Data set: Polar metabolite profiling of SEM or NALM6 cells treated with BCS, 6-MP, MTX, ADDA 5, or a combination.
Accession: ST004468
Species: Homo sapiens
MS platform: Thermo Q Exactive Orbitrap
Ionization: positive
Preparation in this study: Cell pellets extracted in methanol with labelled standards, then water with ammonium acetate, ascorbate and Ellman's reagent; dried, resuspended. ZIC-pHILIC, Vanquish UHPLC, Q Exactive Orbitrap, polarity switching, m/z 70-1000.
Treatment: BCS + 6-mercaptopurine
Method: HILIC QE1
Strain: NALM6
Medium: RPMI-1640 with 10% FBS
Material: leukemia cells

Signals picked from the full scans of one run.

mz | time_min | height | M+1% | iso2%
215.066 | 4.72 | 1.2e6 | - | -
132.102 | 4.74 | 2.4e7 | 6 | -
139.119 | 4.74 | 1.1e7 | - | -
86.096 | 4.74 | 7.9e6 | 5 | -
337.030 | 4.74 | 3.3e6 | 14 | 8
92.110 | 4.74 | 2.8e6 | - | -
273.071 | 4.74 | 2.3e6 | 11 | -
358.124 | 4.74 | 1.1e6 | - | -
118.086 | 4.77 | 7.7e6 | 5 | -
445.108 | 4.77 | 2.4e6 | 20 | -
156.072 | 4.80 | 6.6e6 | - | -
207.076 | 4.80 | 2.0e6 | 10 | -
231.097 | 4.82 | 8.9e6 | 10 | -
263.076 | 4.82 | 2.5e6 | 12 | -
213.087 | 4.82 | 2.2e6 | 15 | -
262.092 | 4.82 | 2.1e6 | 11 | -
192.086 | 4.82 | 2.0e6 | 9 | -
220.081 | 4.82 | 1.6e6 | 10 | -
245.065 | 4.82 | 1.4e6 | - | -
250.092 | 4.85 | 5.2e6 | - | -
104.070 | 4.85 | 3.9e6 | 4 | -
150.058 | 4.88 | 6.6e6 | 6 | 5
158.044 | 4.88 | 2.1e6 | 9 | -
124.087 | 4.90 | 1.7e8 | 6 | -
100.063 | 4.90 | 1.7e6 | - | -
138.048 | 4.93 | 3.6e6 | - | -
156.072 | 4.96 | 9.8e6 | - | -
188.070 | 4.96 | 2.8e6 | 12 | -
199.107 | 4.96 | 1.5e6 | - | -
133.031 | 4.96 | 1.3e6 | - | -
196.060 | 4.98 | 1.1e7 | 11 | -
88.076 | 4.98 | 1.9e6 | - | -
127.061 | 4.98 | 1.2e6 | - | -
203.102 | 5.01 | 3.1e7 | 9 | 6
214.071 | 5.01 | 4.0e6 | 11 | -
216.086 | 5.09 | 4.8e7 | 10 | 1
198.076 | 5.09 | 3.5e6 | 8 | -
138.055 | 5.09 | 3.2e6 | 8 | -
180.065 | 5.09 | 1.9e6 | 8 | -
380.090 | 5.22 | 1.2e6 | 22 | -
90.055 | 5.22 | 1.1e6 | - | -
124.081 | 5.30 | 1.1e6 | - | -
176.091 | 5.33 | 9.9e5 | - | -
124.087 | 5.35 | 1.6e8 | - | -
125.084 | 5.35 | 1.6e6 | - | -
141.066 | 5.38 | 4.9e6 | 6 | -
159.076 | 5.38 | 3.4e6 | 6 | -
100.063 | 5.38 | 1.8e6 | - | -
85.039 | 5.38 | 1.2e6 | - | -
137.071 | 5.38 | 1.1e6 | - | -
124.082 | 5.38 | 1.0e6 | - | -
90.055 | 5.41 | 1.8e6 | - | -
102.055 | 5.49 | 8.8e6 | - | -
123.079 | 5.49 | 1.3e6 | - | -
158.154 | 5.52 | 4.2e6 | - | -
130.159 | 5.52 | 1.3e6 | 9 | -
124.083 | 5.52 | 1.1e6 | - | -
118.086 | 5.62 | 5.2e6 | 5 | -
300.068 | 5.68 | 1.2e6 | 11 | -
117.074 | 5.70 | 1.3e6 | - | -
241.154 | 5.70 | 1.1e6 | 16 | -
124.100 | 5.73 | 2.1e6 | - | -
182.190 | 5.73 | 1.9e6 | 11 | -
117.074 | 5.84 | 3.4e6 | 2 | -
178.122 | 5.84 | 2.9e6 | 11 | -
393.150 | 5.84 | 1.2e6 | 14 | -
257.076 | 5.97 | 2.5e7 | 12 | 1
275.087 | 5.97 | 1.5e7 | 10 | -
276.071 | 5.97 | 1.4e7 | 12 | -
157.060 | 5.97 | 1.2e7 | 6 | -
379.047 | 5.97 | 8.5e6 | 13 | 4
303.082 | 5.97 | 6.7e6 | 12 | -
229.081 | 5.97 | 5.7e6 | - | -
273.071 | 5.97 | 4.2e6 | - | -
139.050 | 5.97 | 3.7e6 | 8 | -
454.054 | 5.97 | 2.9e6 | 20 | -
167.038 | 5.97 | 2.7e6 | 6 | -
358.124 | 5.97 | 2.0e6 | 14 | -
289.102 | 5.97 | 1.8e6 | - | -
387.103 | 5.97 | 1.8e6 | 11 | -
213.087 | 5.97 | 1.6e6 | - | -
361.123 | 5.97 | 1.4e6 | 16 | -
219.097 | 5.97 | 1.4e6 | - | -
70.065 | 5.97 | 1.4e6 | - | -
377.118 | 5.97 | 1.4e6 | - | -
239.066 | 5.97 | 1.4e6 | - | -
306.081 | 5.97 | 1.3e6 | - | -
124.063 | 5.97 | 1.3e6 | - | -
347.108 | 5.97 | 1.3e6 | - | -
204.086 | 5.97 | 1.2e6 | - | -
186.076 | 5.97 | 1.2e6 | - | -
211.071 | 5.97 | 1.2e6 | - | -
206.102 | 5.97 | 1.2e6 | - | -
271.092 | 5.97 | 1.1e6 | - | -
452.075 | 5.97 | 1.1e6 | - | -
258.060 | 5.97 | 1.1e6 | - | -
359.108 | 5.97 | 1.1e6 | - | -
277.102 | 5.97 | 1.0e6 | - | -
419.129 | 5.97 | 1.0e6 | - | -
403.079 | 5.97 | 1.0e6 | - | -
195.076 | 5.97 | 9.9e5 | - | -
120.065 | 6.00 | 1.5e8 | 5 | 1
116.070 | 6.00 | 7.4e7 | 6 | -
102.055 | 6.00 | 1.3e7 | 4 | -
122.084 | 6.00 | 9.8e6 | - | -
430.091 | 6.00 | 4.1e6 | 29 | -
84.044 | 6.00 | 3.7e6 | - | -
217.081 | 6.00 | 3.1e6 | - | -
231.097 | 6.00 | 2.4e6 | 11 | -
233.065 | 6.00 | 1.6e6 | - | -
187.071 | 6.00 | 1.5e6 | - | -
538.004 | 6.00 | 1.4e6 | - | -
215.054 | 6.00 | 1.1e6 | - | -
127.050 | 6.00 | 1.1e6 | - | -
85.028 | 6.00 | 1.0e6 | - | -
103.039 | 6.02 | 2.8e6 | - | -
378.139 | 6.02 | 1.2e6 | - | -
98.071 | 6.05 | 1.1e7 | - | -
100.063 | 6.05 | 1.6e6 | - | -
274.103 | 6.13 | 1.1e7 | 11 | 3
382.134 | 6.13 | 2.0e6 | 15 | -
362.085 | 6.13 | 1.5e6 | - | -
256.092 | 6.16 | 9.0e7 | 11 | 1
263.075 | 6.16 | 1.9e7 | 11 | 2
212.102 | 6.16 | 9.9e6 | 10 | -
192.108 | 6.16 | 8.5e6 | - | -
245.065 | 6.16 | 7.2e6 | 9 | -
182.081 | 6.16 | 7.1e6 | 12 | -
415.080 | 6.16 | 5.8e6 | 19 | 4
184.108 | 6.16 | 4.0e6 | 10 | -
192.086 | 6.16 | 4.0e6 | 8 | 8
145.099 | 6.16 | 2.6e6 | - | -
304.066 | 6.16 | 2.5e6 | 12 | -
259.092 | 6.16 | 2.4e6 | - | -
230.113 | 6.16 | 2.3e6 | - | -
136.075 | 6.16 | 2.2e6 | - | -
156.029 | 6.16 | 2.2e6 | - | -
174.084 | 6.16 | 2.1e6 | - | -
222.097 | 6.16 | 1.9e6 | - | -
165.054 | 6.16 | 1.8e6 | - | -
115.039 | 6.16 | 1.2e6 | - | -
232.081 | 6.18 | 1.7e7 | 8 | -
433.091 | 6.18 | 6.2e6 | 16 | -
249.108 | 6.18 | 5.4e6 | 9 | -
247.092 | 6.18 | 5.3e6 | 12 | -
261.108 | 6.18 | 2.8e6 | 11 | -
191.102 | 6.18 | 2.5e6 | - | -
214.070 | 6.18 | 2.4e6 | 10 | -
201.087 | 6.18 | 1.7e6 | - | -
292.113 | 6.18 | 1.3e6 | - | -
329.061 | 6.29 | 6.2e6 | 12 | -
351.043 | 6.29 | 1.5e6 | - | -
162.112 | 6.29 | 1.5e6 | - | -
168.076 | 6.34 | 1.0e6 | - | -
124.087 | 6.37 | 3.0e8 | 7 | -
98.071 | 6.37 | 1.7e7 | 5 | -
189.087 | 6.37 | 8.1e6 | 8 | -
250.092 | 6.37 | 6.7e6 | 10 | -
166.053 | 6.37 | 5.8e6 | 5 | -
123.079 | 6.37 | 3.9e6 | - | -
99.079 | 6.37 | 3.5e6 | - | -
125.084 | 6.37 | 3.2e6 | - | -
171.076 | 6.37 | 3.0e6 | 7 | -
280.136 | 6.37 | 2.9e6 | - | -
100.063 | 6.37 | 2.3e6 | - | -
322.076 | 6.37 | 2.3e6 | - | -
234.097 | 6.37 | 2.2e6 | - | -
202.071 | 6.37 | 2.1e6 | - | -
140.082 | 6.37 | 1.8e6 | - | -
81.045 | 6.37 | 1.7e6 | - | -
292.102 | 6.37 | 1.6e6 | - | -
85.039 | 6.37 | 1.5e6 | - | -
163.097 | 6.37 | 1.3e6 | - | -
82.052 | 6.37 | 1.2e6 | - | -
184.060 | 6.37 | 9.9e5 | - | -
172.067 | 6.39 | 1.8e6 | - | -
137.034 | 6.53 | 7.3e6 | - | -
225.048 | 6.53 | 1.5e6 | - | -
203.066 | 6.61 | 3.9e7 | 8 | 1
185.055 | 6.61 | 2.1e7 | 7 | 1
167.045 | 6.61 | 8.9e6 | 8 | -
247.057 | 6.61 | 3.9e6 | 7 | -
296.131 | 6.61 | 2.0e6 | - | -
141.066 | 6.61 | 1.7e6 | - | -
760.584 | 6.61 | 1.6e6 | 52 | 20
666.131 | 6.61 | 1.5e6 | 24 | -
243.097 | 6.61 | 1.1e6 | - | -
121.039 | 6.61 | 1.1e6 | - | -
159.076 | 6.61 | 1.0e6 | - | -
192.050 | 6.64 | 1.2e7 | 7 | 2
98.071 | 6.64 | 1.0e7 | - | -
166.097 | 6.64 | 1.0e7 | 8 | -
155.045 | 6.64 | 8.6e6 | 6 | -
323.012 | 6.64 | 3.5e6 | 7 | 9
217.081 | 6.64 | 3.0e6 | - | -
216.086 | 6.64 | 3.0e6 | - | -
278.087 | 6.64 | 2.6e6 | 12 | -
248.076 | 6.64 | 2.3e6 | 13 | -
187.071 | 6.64 | 2.1e6 | 9 | -
173.055 | 6.64 | 1.8e6 | - | -
253.104 | 6.64 | 1.8e6 | 20 | -
358.124 | 6.64 | 1.7e6 | 16 | -
293.097 | 6.64 | 1.6e6 | - | -
162.076 | 6.64 | 1.6e6 | - | -
319.005 | 6.64 | 1.5e6 | - | -
191.066 | 6.64 | 1.4e6 | - | -
230.027 | 6.64 | 1.3e6 | - | -
178.071 | 6.64 | 1.1e6 | - | -
220.081 | 6.64 | 1.0e6 | - | -
359.071 | 6.77 | 3.2e6 | 17 | -
125.090 | 6.80 | 1.1e7 | - | -
377.119 | 6.80 | 1.3e6 | 18 | -
124.082 | 6.80 | 1.1e6 | - | -
172.060 | 6.90 | 1.1e6 | - | -
319.077 | 6.93 | 1.4e6 | - | -
304.066 | 7.01 | 1.6e6 | 11 | -
238.092 | 7.01 | 1.4e6 | 10 | -
202.034 | 7.01 | 1.1e6 | - | -
272.087 | 7.06 | 1.3e6 | - | -
165.087 | 7.09 | 1.5e7 | - | -
231.097 | 7.17 | 2.6e6 | - | -
219.097 | 7.20 | 8.0e6 | 8 | -
201.087 | 7.20 | 1.7e6 | 9 | -
338.098 | 7.20 | 1.0e6 | - | -
194.066 | 7.20 | 1.0e6 | - | -
441.162 | 7.22 | 9.6e6 | 23 | 3
125.076 | 7.30 | 4.1e6 | - | -
412.117 | 7.30 | 2.0e6 | 13 | -
74.060 | 7.30 | 1.2e6 | - | -
233.076 | 7.33 | 8.0e6 | - | -
280.091 | 7.33 | 1.1e6 | - | -
104.107 | 7.36 | 1.9e6 | - | -
123.079 | 7.36 | 1.2e6 | - | -
85.039 | 7.36 | 1.2e6 | - | -
258.109 | 7.46 | 2.5e8 | 9 | 1
132.076 | 7.46 | 1.8e8 | 0 | 1
203.066 | 7.46 | 5.4e7 | 8 | 1
132.066 | 7.46 | 5.1e7 | 5 | 1
185.055 | 7.46 | 1.3e7 | 8 | -
133.080 | 7.46 | 8.6e6 | 2 | -
167.045 | 7.46 | 3.9e6 | 7 | -
90.055 | 7.46 | 3.9e6 | - | -
212.095 | 7.46 | 3.7e6 | 9 | -
711.069 | 7.46 | 2.8e6 | 7 | 109
715.063 | 7.46 | 2.6e6 | 7 | 54
215.066 | 7.46 | 2.3e6 | - | -
184.073 | 7.46 | 2.3e6 | - | -
170.057 | 7.46 | 2.1e6 | - | -
133.073 | 7.46 | 2.1e6 | - | -
86.060 | 7.46 | 1.7e6 | - | -
319.063 | 7.46 | 1.6e6 | - | -
338.050 | 7.46 | 1.5e6 | - | -
296.097 | 7.46 | 1.4e6 | - | -
323.094 | 7.46 | 1.3e6 | - | -
225.048 | 7.46 | 1.3e6 | - | -
709.072 | 7.46 | 1.3e6 | - | -
114.055 | 7.46 | 1.2e6 | - | -
340.047 | 7.46 | 1.2e6 | - | -
174.039 | 7.46 | 1.1e6 | - | -
430.108 | 7.46 | 1.0e6 | 14 | -
336.091 | 7.46 | 1.0e6 | - | -
278.086 | 7.49 | 2.8e6 | - | -
348.070 | 7.49 | 2.6e6 | - | -
114.066 | 7.49 | 2.1e6 | - | -
166.071 | 7.49 | 1.9e6 | - | -
334.124 | 7.49 | 1.9e6 | - | -
132.082 | 7.49 | 1.7e6 | 17 | 61
125.090 | 7.54 | 7.8e6 | - | -
132.071 | 7.54 | 1.1e6 | - | -
345.056 | 7.60 | 5.5e6 | 12 | -
367.038 | 7.60 | 1.3e6 | 15 | -
94.062 | 7.60 | 1.2e6 | - | -
173.055 | 7.60 | 1.1e6 | - | -
146.092 | 7.65 | 1.3e6 | - | -
664.115 | 7.71 | 5.3e6 | 25 | 6
275.087 | 7.71 | 4.5e6 | 13 | -
84.044 | 7.71 | 2.9e6 | - | -
147.076 | 7.73 | 1.0e8 | - | -
118.086 | 7.73 | 4.7e6 | - | -
146.092 | 7.79 | 2.7e6 | 7 | -
123.055 | 7.79 | 1.3e6 | - | -
169.058 | 7.81 | 1.5e6 | - | -
171.076 | 7.84 | 3.6e6 | - | -
147.076 | 7.87 | 2.0e8 | 6 | 1
148.073 | 7.87 | 1.7e6 | - | -
110.027 | 7.87 | 1.0e6 | - | -
147.071 | 7.89 | 1.3e6 | - | -
130.050 | 7.92 | 1.2e8 | 5 | -
84.044 | 7.92 | 9.3e6 | - | -
147.082 | 7.92 | 1.9e6 | - | -
124.091 | 7.92 | 1.2e6 | - | -
147.083 | 7.92 | 1.1e6 | - | -
251.036 | 7.92 | 1.1e6 | - | -
147.085 | 7.92 | 1.0e6 | - | -
124.087 | 7.95 | 1.6e8 | - | -
126.022 | 7.95 | 2.9e7 | 2 | 4
133.060 | 7.95 | 8.0e6 | - | -
101.071 | 7.95 | 2.8e6 | 5 | -
249.108 | 7.97 | 1.5e7 | 9 | 1
247.092 | 7.97 | 1.6e6 | - | -
98.071 | 8.00 | 6.8e6 | - | -
268.102 | 8.00 | 4.3e6 | 11 | -
209.076 | 8.00 | 1.6e6 | - | -
368.082 | 8.03 | 3.7e6 | 14 | 3
133.060 | 8.11 | 1.6e7 | 4 | 1
333.086 | 8.11 | 6.0e6 | 9 | 4
233.076 | 8.11 | 4.7e6 | 9 | -
245.076 | 8.11 | 3.5e6 | 10 | -
177.039 | 8.11 | 3.4e6 | 8 | -
361.057 | 8.11 | 3.1e6 | 11 | -
191.066 | 8.11 | 2.6e6 | 5 | -
383.038 | 8.11 | 2.1e6 | 18 | -
87.055 | 8.11 | 1.3e6 | - | -
116.034 | 8.11 | 1.2e6 | - | -
192.050 | 8.11 | 1.1e6 | - | -
336.090 | 8.11 | 1.1e6 | - | -
166.071 | 8.11 | 1.0e6 | - | -
263.087 | 8.14 | 2.8e7 | 10 | 2
329.061 | 8.14 | 1.8e6 | 15 | -
125.084 | 8.14 | 1.7e6 | - | -
218.065 | 8.14 | 1.6e6 | - | -
100.063 | 8.14 | 1.5e6 | - | -
104.107 | 8.16 | 4.6e6 | - | -
294.081 | 8.19 | 1.1e6 | - | -
130.050 | 8.24 | 7.2e7 | - | -
84.044 | 8.24 | 1.2e7 | 5 | -
148.053 | 8.24 | 1.7e6 | - | -
290.098 | 8.24 | 1.0e6 | - | -
148.065 | 8.27 | 1.6e6 | - | -
148.060 | 8.32 | 3.6e8 | 6 | 1
184.073 | 8.32 | 3.7e7 | 6 | -
102.055 | 8.32 | 1.5e7 | 4 | -
154.074 | 8.32 | 4.0e6 | - | -
149.057 | 8.32 | 1.2e6 | - | -
136.064 | 8.32 | 1.2e6 | - | -
216.063 | 8.35 | 2.5e6 | - | -
257.076 | 8.35 | 1.1e6 | 11 | -
104.107 | 8.38 | 2.6e7 | - | -
241.081 | 8.38 | 1.8e6 | 12 | -
162.076 | 8.43 | 7.7e6 | 11 | -
302.098 | 8.43 | 1.1e6 | - | -
106.050 | 8.46 | 2.4e6 | - | -
76.039 | 8.46 | 1.8e6 | - | -
220.081 | 8.46 | 1.2e6 | 7 | -
180.086 | 8.48 | 3.6e6 | 7 | -
118.061 | 8.48 | 2.2e6 | - | -
192.050 | 8.48 | 1.8e6 | 8 | -
399.144 | 8.48 | 1.2e6 | 17 | -
162.076 | 8.51 | 1.2e7 | 7 | -
144.065 | 8.51 | 2.3e6 | 8 | -
527.051 | 8.51 | 1.7e6 | 19 | 9
505.068 | 8.54 | 3.4e7 | 20 | 8
508.072 | 8.54 | 5.7e6 | 17 | -
105.110 | 8.54 | 1.4e6 | - | -
125.084 | 8.59 | 1.5e6 | - | -
140.010 | 8.62 | 1.7e6 | - | -
306.075 | 8.62 | 1.2e6 | 12 | -
308.090 | 8.62 | 1.0e6 | - | -
173.021 | 8.64 | 7.9e6 | 5 | -
98.984 | 8.64 | 3.1e6 | - | -
649.094 | 8.64 | 1.5e6 | 25 | -
195.003 | 8.64 | 1.5e6 | 12 | -
214.071 | 8.64 | 1.2e6 | 10 | -
124.087 | 8.67 | 1.5e8 | 0 | -
166.071 | 8.67 | 6.0e7 | - | -
125.090 | 8.67 | 1.0e7 | - | -
98.071 | 8.67 | 7.4e6 | 3 | -
321.092 | 8.67 | 4.8e6 | 13 | -
293.097 | 8.67 | 3.9e6 | 11 | -
196.060 | 8.67 | 3.9e6 | 10 | -
180.065 | 8.67 | 1.9e6 | 12 | -
99.079 | 8.67 | 1.7e6 | - | -
477.080 | 8.75 | 3.3e7 | 19 | 3
459.070 | 8.75 | 7.7e6 | 19 | 3
162.076 | 8.75 | 6.7e6 | - | -
275.087 | 8.75 | 3.8e6 | 10 | -
118.086 | 8.75 | 3.4e6 | - | -
162.055 | 8.75 | 3.1e6 | 9 | -
329.061 | 8.75 | 2.2e6 | 13 | -
489.114 | 8.75 | 2.1e6 | 18 | -
419.081 | 8.75 | 1.4e6 | - | -
415.080 | 8.75 | 1.3e6 | 17 | -
397.069 | 8.75 | 1.2e6 | 14 | -
338.119 | 8.75 | 1.1e6 | 16 | -
499.062 | 8.75 | 1.1e6 | 17 | -
250.092 | 8.78 | 5.7e6 | 12 | 1
166.071 | 8.81 | 1.1e8 | - | -
216.086 | 8.83 | 2.6e6 | - | -
273.119 | 8.83 | 1.0e6 | 10 | -
118.086 | 8.91 | 2.9e6 | - | -
320.108 | 8.91 | 2.7e6 | 13 | -
98.071 | 8.94 | 7.4e6 | 5 | -
99.079 | 8.94 | 2.2e6 | - | -
124.082 | 8.94 | 1.0e6 | - | -
428.036 | 9.02 | 1.3e6 | 12 | -
166.078 | 9.02 | 1.1e6 | - | -
166.071 | 9.05 | 1.8e8 | 5 | 1
120.065 | 9.05 | 5.2e6 | 5 | -
608.088 | 9.05 | 1.1e6 | 25 | -
293.097 | 9.07 | 3.6e6 | 11 | -
